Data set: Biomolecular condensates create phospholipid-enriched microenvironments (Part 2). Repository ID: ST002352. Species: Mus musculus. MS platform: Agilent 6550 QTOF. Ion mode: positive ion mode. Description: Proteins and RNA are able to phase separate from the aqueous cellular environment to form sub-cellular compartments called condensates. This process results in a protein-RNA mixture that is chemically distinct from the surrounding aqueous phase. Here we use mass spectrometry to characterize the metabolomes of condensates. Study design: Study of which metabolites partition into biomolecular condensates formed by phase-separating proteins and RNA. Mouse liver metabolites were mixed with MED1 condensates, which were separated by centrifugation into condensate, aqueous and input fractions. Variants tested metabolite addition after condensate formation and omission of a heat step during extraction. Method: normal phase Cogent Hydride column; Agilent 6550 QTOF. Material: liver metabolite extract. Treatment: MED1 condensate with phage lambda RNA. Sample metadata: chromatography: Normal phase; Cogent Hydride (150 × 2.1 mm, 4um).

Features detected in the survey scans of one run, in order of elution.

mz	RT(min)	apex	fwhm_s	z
482.4	3.09	1.5e4	10	-
746.6	3.11	1.9e4	13	-
902.2	3.16	2.4e4	42	-
315.3	3.19	2.6e4	37	-
329.3	3.24	2.3e4	26	-
369.3	3.24	1.9e4	5	-
266.1	3.27	2.9e4	13	-
360.3	3.31	1.7e4	6	-
558.2	3.32	1.9e4	7	-
344.3	3.32	1.7e4	6	-
300.3	3.40	1.8e4	10	-
355.3	3.50	2.1e4	8	-
125.1	3.55	1.9e4	8	-
237.1	3.62	2.0e4	13	-
553.2	3.65	2.5e4	10	-
877.2	3.80	2.5e4	14	-
161.1	4.00	2.6e4	15	-
264.1	4.05	2.6e4	4	-
152.1	4.53	2.6e4	31	-
255.2	4.61	2.4e4	29	-
342.0	4.70	2.7e4	30	-
213.2	4.75	2.3e4	20	-
61.0	4.78	3.1e4	51	-
297.2	4.78	2.2e4	17	-
609.1	4.79	2.5e4	30	-
353.2	4.79	2.4e4	29	-
332.1	4.81	2.8e4	44	-
121.1	4.81	2.6e4	6	-
313.3	4.81	2.4e4	15	-
285.2	4.81	2.3e4	18	-
227.2	4.84	2.9e4	44	-
241.2	4.84	2.6e4	39	-
255.2	4.88	2.9e4	28	-
931.2	4.91	3.3e4	30	-
269.2	4.91	3.2e4	44	-
299.3	4.91	2.1e4	13	-
241.2	4.98	3.2e4	50	-
862.2	5.26	2.8e4	6	-
327.2	5.31	2.5e4	9	-
901.2	5.46	2.8e4	40	-
